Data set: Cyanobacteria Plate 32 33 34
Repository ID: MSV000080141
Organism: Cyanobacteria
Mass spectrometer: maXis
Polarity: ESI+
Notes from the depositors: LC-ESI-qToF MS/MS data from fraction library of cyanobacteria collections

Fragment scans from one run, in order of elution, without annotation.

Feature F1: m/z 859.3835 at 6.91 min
- 859.3851[74%]
- 857.3854[100%]
- 856.4639[29%]
- 856.4105[15%]
- 855.4594[19%]
- 494.2788[10%]
- 493.2767[19%]
- 475.2613[11%]
- 473.1679[20%]
- 472.1580[9%]
- 432.2210[8%]
- 423.2374[6%]
- 408.2135[8%]
- 407.2112[8%]
- 390.2924[9%]
- 376.2483[6%]
- 290.1801[7%]
- 263.1820[8%]
- 262.1793[14%]
- 181.0879[6%]
- 155.0704[8%]
- 145.1009[13%]

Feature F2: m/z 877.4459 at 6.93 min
- 877.4479[100%]
- 875.4119[5%]
- 874.4066[11%]
- 873.4123[5%]
- 493.2806[3%]
- 490.2006[2%]
- 489.1984[2%]
- 488.1920[4%]
- 479.2067[3%]
- 478.2049[9%]
- 477.1984[2%]
- 475.1560[2%]
- 447.2346[2%]
- 423.2361[3%]
- 422.2294[10%]
- 413.2519[2%]
- 412.2424[3%]
- 408.2170[4%]
- 398.2273[3%]
- 257.1113[2%]
- 245.1112[3%]
- 244.1055[6%]

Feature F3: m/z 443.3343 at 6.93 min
- 443.3338[100%]
- 366.1671[9%]
- 337.1839[5%]
- 290.2146[5%]
- 227.1266[11%]
- 221.1365[8%]
- 207.1017[7%]
- 197.1166[6%]
- 173.0957[8%]
- 168.0762[8%]
- 162.0731[6%]
- 157.0708[6%]
- 145.1091[9%]
- 133.1020[9%]

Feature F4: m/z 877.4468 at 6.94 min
- 877.4466[100%]
- 875.4095[5%]
- 874.4041[5%]
- 873.4122[3%]
- 493.2791[1%]
- 490.1827[1%]
- 489.1885[1%]
- 488.1874[6%]
- 480.1966[1%]
- 479.2040[1%]
- 478.2077[6%]
- 477.1949[2%]
- 446.2339[2%]
- 444.2132[1%]
- 423.2337[2%]
- 422.2295[9%]
- 412.2444[4%]
- 409.2135[3%]
- 408.2112[2%]
- 407.2039[1%]
- 257.1107[2%]
- 244.1053[3%]

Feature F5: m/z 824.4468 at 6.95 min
- 824.4453[100%]
- 422.2317[14%]
- 409.2257[12%]
- 408.2204[36%]
- 403.2031[9%]
- 401.2012[34%]
- 390.2101[32%]
- 376.2474[8%]
- 352.1966[8%]
- 339.1801[8%]
- 338.1783[22%]
- 321.1522[21%]
- 300.1202[10%]
- 289.1839[7%]
- 287.1652[9%]
- 282.1506[16%]
- 198.0945[19%]
- 181.0675[10%]
- 180.0845[9%]
- 155.0739[8%]
- 153.0719[7%]
- 121.0993[8%]

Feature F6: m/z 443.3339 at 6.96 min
- 443.3355[100%]
- 441.2936[8%]
- 383.2107[4%]
- 340.2172[5%]
- 313.1600[8%]
- 285.1652[8%]
- 227.1240[12%]
- 222.1890[5%]
- 190.0981[4%]
- 189.1692[9%]
- 173.0970[5%]
- 168.0743[7%]
- 145.1001[9%]
- 121.0659[5%]

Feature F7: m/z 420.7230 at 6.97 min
- 420.7239[100%]
- 417.1964[28%]
- 413.2185[18%]
- 412.7180[32%]
- 412.2185[31%]
- 411.7172[52%]
- 406.2397[24%]
- 392.2247[26%]
- 378.6924[23%]
- 370.1837[16%]
- 369.6893[13%]
- 352.1945[15%]
- 333.1404[13%]
- 306.2061[29%]
- 289.1794[25%]
- 280.1358[36%]
- 196.0782[15%]
- 179.0518[46%]
- 167.0713[15%]
- 155.0701[40%]
- 145.1003[14%]
- 135.1167[23%]

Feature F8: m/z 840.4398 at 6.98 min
- 840.4412[100%]
- 422.2355[5%]
- 419.1949[7%]
- 418.2002[6%]
- 417.1975[22%]
- 409.2223[6%]
- 408.2200[34%]
- 390.2090[18%]
- 385.2229[4%]
- 376.2462[8%]
- 352.1941[7%]
- 339.1801[5%]
- 338.1776[16%]
- 335.1362[4%]
- 333.1383[7%]
- 321.1515[12%]
- 298.1009[5%]
- 289.1793[5%]
- 287.1619[6%]
- 167.0883[5%]
- 155.0690[6%]
- 133.1006[6%]

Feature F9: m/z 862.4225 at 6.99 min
- 862.4229[100%]
- 860.3836[3%]
- 859.3840[5%]
- 858.3811[2%]
- 493.2751[1%]
- 479.2098[1%]
- 478.2039[6%]
- 477.1981[1%]
- 475.1661[3%]
- 474.1628[2%]
- 473.1640[5%]
- 444.2134[1%]
- 412.2441[4%]
- 409.2040[1%]
- 407.2051[4%]
- 398.2281[1%]
- 379.1756[1%]
- 266.0898[1%]
- 263.1784[2%]
- 262.1767[3%]
- 244.1062[2%]
- 145.1015[1%]

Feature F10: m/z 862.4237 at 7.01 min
- 862.4230[100%]
- 860.3805[7%]
- 859.3846[13%]
- 858.4736[2%]
- 858.3896[3%]
- 493.2820[2%]
- 480.2159[1%]
- 479.2132[2%]
- 478.2065[8%]
- 475.1630[7%]
- 474.1687[3%]
- 473.1660[7%]
- 472.1536[1%]
- 457.1763[2%]
- 412.2484[3%]
- 409.2002[2%]
- 407.2042[5%]
- 299.1664[1%]
- 298.2116[1%]
- 262.1772[3%]
- 192.1344[2%]
- 155.0663[1%]

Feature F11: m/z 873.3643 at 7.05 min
- 873.3635[100%]
- 475.1658[11%]
- 474.1694[12%]
- 473.1666[28%]
- 472.1595[9%]
- 459.1681[15%]
- 458.1745[8%]
- 457.1734[35%]
- 456.1617[9%]
- 439.1798[20%]
- 425.1808[6%]
- 423.1811[15%]
- 421.1708[7%]
- 407.2065[6%]
- 406.1757[6%]
- 405.1722[9%]
- 391.2096[8%]
- 295.1534[5%]
- 294.1509[11%]
- 264.1121[5%]
- 262.1783[15%]
- 224.1091[6%]

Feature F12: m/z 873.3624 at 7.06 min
- 873.3629[100%]
- 489.1484[5%]
- 475.1635[10%]
- 474.1647[9%]
- 473.1667[32%]
- 472.1555[6%]
- 459.1672[9%]
- 458.1685[10%]
- 457.1711[35%]
- 456.1639[12%]
- 441.1755[5%]
- 439.1783[20%]
- 424.1885[6%]
- 423.1845[19%]
- 421.1728[7%]
- 407.2056[7%]
- 405.1757[11%]
- 391.2152[9%]
- 389.2256[6%]
- 294.1484[12%]
- 262.1798[10%]
- 224.1071[10%]

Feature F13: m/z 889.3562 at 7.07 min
- 889.3577[100%]
- 869.3679[4%]
- 506.1417[3%]
- 505.1360[9%]
- 476.1669[5%]
- 475.1622[20%]
- 474.1654[16%]
- 473.1670[56%]
- 472.1595[19%]
- 441.1803[11%]
- 440.1829[7%]
- 439.1793[24%]
- 423.1702[3%]
- 421.1686[10%]
- 409.2054[5%]
- 407.2083[12%]
- 371.2307[4%]
- 294.1485[18%]
- 280.1079[4%]
- 262.1771[15%]
- 248.1608[5%]
- 224.1060[4%]

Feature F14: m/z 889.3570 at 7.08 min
- 889.3582[100%]
- 869.3710[4%]
- 505.1378[8%]
- 475.1632[21%]
- 474.1672[13%]
- 473.1674[63%]
- 472.1594[13%]
- 441.1772[9%]
- 440.1808[6%]
- 439.1804[25%]
- 423.1673[4%]
- 421.1685[10%]
- 409.2057[4%]
- 407.2081[8%]
- 405.2181[5%]
- 379.1748[3%]
- 371.2302[5%]
- 294.1497[15%]
- 280.1081[6%]
- 262.1774[17%]
- 248.1631[5%]
- 224.1086[6%]

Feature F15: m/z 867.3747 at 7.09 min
- 867.3755[100%]
- 865.4262[10%]
- 864.4196[17%]
- 417.1959[12%]
- 401.2080[10%]
- 385.2262[12%]
- 333.1396[13%]
- 331.1227[11%]
- 298.1036[9%]
- 287.1519[27%]
- 284.1443[10%]
- 280.1339[10%]
- 270.1292[10%]
- 269.1397[14%]
- 266.1317[21%]
- 248.1640[12%]
- 242.1586[11%]
- 228.0511[9%]
- 196.0785[12%]
- 179.0525[14%]
- 147.0799[14%]
- 119.0868[10%]

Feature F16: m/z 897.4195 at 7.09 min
- 897.4205[67%]
- 895.3539[42%]
- 894.3547[85%]
- 893.3510[100%]
- 892.3618[11%]
- 477.1630[21%]
- 476.1667[33%]
- 475.1622[33%]
- 474.1593[12%]
- 442.1763[20%]
- 441.1759[16%]
- 409.2058[20%]
- 346.1532[13%]
- 314.1863[26%]
- 299.1624[15%]
- 295.1531[11%]
- 262.1780[13%]
- 233.1197[12%]
- 204.1127[16%]
- 168.0783[20%]
- 146.1026[12%]
- 145.1013[32%]

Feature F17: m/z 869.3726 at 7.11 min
- 869.3714[41%]
- 867.4597[100%]
- 867.3732[43%]
- 478.2025[12%]
- 457.1621[6%]
- 419.2047[7%]
- 417.1976[6%]
- 401.1962[8%]
- 385.2258[9%]
- 333.1410[6%]
- 316.1140[6%]
- 289.1493[6%]
- 287.1517[12%]
- 269.1371[6%]
- 267.1358[6%]
- 266.1288[9%]
- 244.1067[7%]
- 242.1328[7%]
- 196.0784[9%]
- 181.0635[7%]
- 179.0527[13%]
- 147.0779[8%]

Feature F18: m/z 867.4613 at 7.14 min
- 867.4599[100%]
- 865.4229[9%]
- 864.4236[15%]
- 863.4222[6%]
- 781.3334[4%]
- 779.3299[3%]
- 479.2046[6%]
- 478.2037[10%]
- 436.1767[4%]
- 413.2520[5%]
- 412.2460[8%]
- 403.2027[4%]
- 401.1996[3%]
- 398.2257[4%]
- 299.1617[6%]
- 289.1797[5%]
- 287.1504[5%]
- 282.1494[3%]
- 204.1126[3%]
- 179.0526[3%]
- 145.1000[5%]
- 139.0562[3%]

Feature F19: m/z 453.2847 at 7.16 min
- 453.2835[13%]
- 407.1817[5%]
- 319.2249[12%]
- 315.1930[10%]
- 308.7492[7%]
- 308.2480[6%]
- 300.1675[8%]
- 299.1640[9%]
- 222.1925[19%]
- 221.1906[100%]
- 221.1179[8%]
- 207.1753[8%]
- 168.0781[6%]
- 162.1026[6%]
- 161.0956[6%]
- 155.0698[7%]
- 154.0595[5%]
- 146.1057[13%]
- 145.1007[17%]
- 133.0998[8%]
- 123.0798[10%]
- 109.0640[5%]

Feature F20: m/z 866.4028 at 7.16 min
- 866.3994[100%]
- 864.4209[17%]
- 863.4306[18%]
- 862.4236[18%]
- 781.3317[11%]
- 780.3492[9%]
- 779.3342[21%]
- 478.2023[10%]
- 434.1816[18%]
- 401.2019[14%]
- 331.1364[26%]
- 300.1668[10%]
- 299.1640[19%]
- 233.1174[20%]
- 204.1179[9%]
- 198.0939[13%]
- 190.0962[10%]
- 168.0776[27%]
- 155.0696[14%]
- 153.0555[10%]
- 145.1006[55%]
- 139.0574[18%]

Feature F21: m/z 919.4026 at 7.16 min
- 919.4038[100%]
- 522.1607[5%]
- 520.1609[9%]
- 490.1898[6%]
- 489.1865[12%]
- 488.1913[34%]
- 487.1884[7%]
- 456.2100[7%]
- 455.2036[8%]
- 454.2016[32%]
- 436.1918[16%]
- 423.2351[15%]
- 422.2284[31%]
- 420.2121[7%]
- 410.2224[11%]
- 409.2204[27%]
- 408.2141[6%]
- 367.1338[5%]
- 340.1679[8%]
- 244.1064[33%]
- 243.0981[21%]
- 190.0616[6%]

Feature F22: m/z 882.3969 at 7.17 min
- 882.3983[100%]
- 795.3365[7%]
- 417.1993[12%]
- 386.2272[12%]
- 385.2234[9%]
- 363.1068[10%]
- 331.1337[21%]
- 314.1848[10%]
- 299.1639[39%]
- 289.1793[10%]
- 287.1531[8%]
- 233.1149[10%]
- 221.1138[12%]
- 204.1128[10%]
- 190.0977[8%]
- 168.0767[15%]
- 154.0562[8%]
- 147.0799[8%]
- 146.1057[14%]
- 145.1009[52%]
- 144.0922[9%]
- 139.0564[10%]

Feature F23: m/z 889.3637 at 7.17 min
- 889.3642[100%]
- 887.4050[14%]
- 886.3990[19%]
- 885.3988[19%]
- 489.1928[15%]
- 488.1873[55%]
- 475.1627[32%]
- 473.1661[53%]
- 472.1596[22%]
- 457.1700[15%]
- 454.1976[20%]
- 439.1774[26%]
- 423.1792[17%]
- 422.2248[13%]
- 421.1664[15%]
- 409.2191[17%]
- 294.1492[27%]
- 262.1743[13%]
- 244.1070[17%]
- 224.1063[14%]
- 168.0753[13%]
- 145.1007[23%]

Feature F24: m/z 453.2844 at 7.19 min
- 453.2846[16%]
- 331.1342[5%]
- 320.2302[5%]
- 319.2267[9%]
- 315.1906[5%]
- 300.1689[6%]
- 299.1637[9%]
- 294.1472[4%]
- 222.1942[15%]
- 221.1895[100%]
- 207.1720[5%]
- 205.1192[4%]
- 193.0844[4%]
- 190.0957[6%]
- 175.0755[6%]
- 168.0770[8%]
- 161.0965[8%]
- 155.0682[4%]
- 147.1156[4%]
- 146.1031[9%]
- 145.1013[19%]
- 123.0807[8%]

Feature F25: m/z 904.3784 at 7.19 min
- 904.3782[100%]
- 900.4197[4%]
- 505.1393[4%]
- 490.1969[6%]
- 489.1910[9%]
- 488.1890[22%]
- 475.1612[6%]
- 474.1633[6%]
- 473.1668[18%]
- 472.1600[5%]
- 454.2032[11%]
- 440.1822[5%]
- 439.1790[15%]
- 423.1662[4%]
- 422.2296[8%]
- 421.1657[5%]
- 409.2189[10%]
- 407.2058[5%]
- 294.1494[7%]
- 262.1759[10%]
- 244.1060[7%]
- 243.1005[5%]

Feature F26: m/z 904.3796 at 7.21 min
- 904.3798[100%]
- 505.1391[5%]
- 489.1961[8%]
- 488.1917[30%]
- 475.1639[7%]
- 474.1634[5%]
- 473.1674[12%]
- 472.1585[8%]
- 455.2048[5%]
- 454.2015[13%]
- 441.1802[6%]
- 440.1815[3%]
- 439.1795[14%]
- 436.1897[4%]
- 422.2309[10%]
- 421.1690[4%]
- 409.2183[11%]
- 407.2053[4%]
- 294.1501[6%]
- 262.1759[7%]
- 244.1082[8%]
- 243.0979[7%]

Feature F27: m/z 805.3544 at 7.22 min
- 805.3527[100%]
- 803.4459[13%]
- 803.3532[70%]
- 801.3314[6%]
- 693.2736[13%]
- 692.2698[34%]
- 691.2750[17%]
- 690.2643[27%]
- 593.2161[6%]
- 498.1778[9%]
- 432.2218[10%]
- 407.2049[8%]
- 368.0623[7%]
- 363.1590[7%]
- 234.1098[19%]
- 169.0935[5%]
- 155.0724[7%]

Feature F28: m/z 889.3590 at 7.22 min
- 889.3591[100%]
- 887.4052[30%]
- 886.3990[74%]
- 885.3978[69%]
- 799.3263[14%]
- 798.3341[21%]
- 473.1655[48%]
- 472.1556[18%]
- 439.1792[13%]
- 423.2414[14%]
- 420.2036[16%]
- 407.2087[16%]
- 331.1351[13%]
- 299.1652[31%]
- 294.1480[17%]
- 262.1779[15%]
- 190.0987[14%]
- 168.0774[26%]
- 154.0641[15%]
- 146.1064[20%]
- 145.1005[19%]
- 139.0560[14%]

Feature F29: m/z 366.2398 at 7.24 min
- 366.2412[100%]
- 364.2871[7%]
- 333.2387[10%]
- 286.3075[6%]
- 197.1317[11%]
- 173.1336[5%]
- 171.1280[9%]
- 161.0920[9%]
- 141.0517[11%]
- 119.0835[8%]

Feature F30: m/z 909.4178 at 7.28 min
- 909.4165[100%]
- 907.3761[11%]
- 906.3756[15%]
- 905.3729[9%]
- 520.1630[6%]
- 510.1798[8%]
- 489.1886[8%]
- 488.1889[31%]
- 479.2085[7%]
- 478.2043[29%]
- 477.1994[16%]
- 454.2007[20%]
- 444.2154[10%]
- 436.1875[7%]
- 426.2083[11%]
- 422.2323[7%]
- 412.2445[6%]
- 409.2240[14%]
- 257.1175[6%]
- 244.1070[19%]
- 243.0993[10%]
- 190.0593[9%]
